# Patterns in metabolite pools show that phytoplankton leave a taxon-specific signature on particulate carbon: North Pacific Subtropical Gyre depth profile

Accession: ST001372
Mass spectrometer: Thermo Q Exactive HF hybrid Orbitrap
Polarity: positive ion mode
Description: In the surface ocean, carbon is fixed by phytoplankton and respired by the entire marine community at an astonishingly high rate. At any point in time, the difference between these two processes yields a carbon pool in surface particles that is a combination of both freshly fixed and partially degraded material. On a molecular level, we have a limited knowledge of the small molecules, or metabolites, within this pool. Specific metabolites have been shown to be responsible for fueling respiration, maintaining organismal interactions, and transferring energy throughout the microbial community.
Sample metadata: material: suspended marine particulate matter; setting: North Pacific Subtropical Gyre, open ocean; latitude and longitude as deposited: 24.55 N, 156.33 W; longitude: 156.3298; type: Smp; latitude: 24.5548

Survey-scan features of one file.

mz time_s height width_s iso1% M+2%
111.021 416 7.2e5 4 - -
396.802 418 7.5e5 3 48 -
111.021 425 7.8e5 2 - -
139.018 425 5.2e6 449 - -
111.021 428 9.0e5 2 - -
208.040 440 1.5e6 359 7 -
136.062 440 8.1e5 1 5 -
102.034 457 8.9e6 510 - -
136.062 457 9.1e5 1 - -
188.062 465 3.2e6 4 17 -
196.048 465 1.8e6 4 15 -
208.575 465 1.6e6 4 19 -
274.090 465 8.0e5 3 23 -
244.191 476 1.7e6 3 13 -
226.180 476 1.1e6 3 13 -
149.023 481 1.5e6 4 8 -
223.097 481 1.3e6 3 11 -
177.055 481 1.1e6 3 8 -
102.536 482 8.2e5 497 - -
182.136 497 7.9e5 19 - -
172.170 511 6.3e6 3 11 1
311.186 516 1.0e6 2 17 -
136.062 535 8.9e5 1 - -
314.185 537 1.1e6 3 22 3
291.123 541 2.1e6 3 17 1
180.045 542 1.6e6 394 - -
274.274 542 9.2e5 4 16 -
295.191 553 8.2e5 3 18 -
123.049 558 1.2e6 429 - -
122.547 561 1.1e7 446 - -
433.259 602 8.7e5 2 27 4
433.259 615 7.6e5 3 25 4
109.522 626 8.9e5 467 - -
242.284 627 1.8e6 22 16 -
235.170 629 7.8e5 3 14 -
279.159 643 1.1e6 5 16 -
149.023 643 7.5e5 5 9 -
313.144 657 1.2e6 3 19 2
130.534 667 1.4e6 447 - -
242.284 668 1.1e7 4 17 1
270.279 702 3.4e6 3 18 1
118.065 914 3.0e6 927 8 -
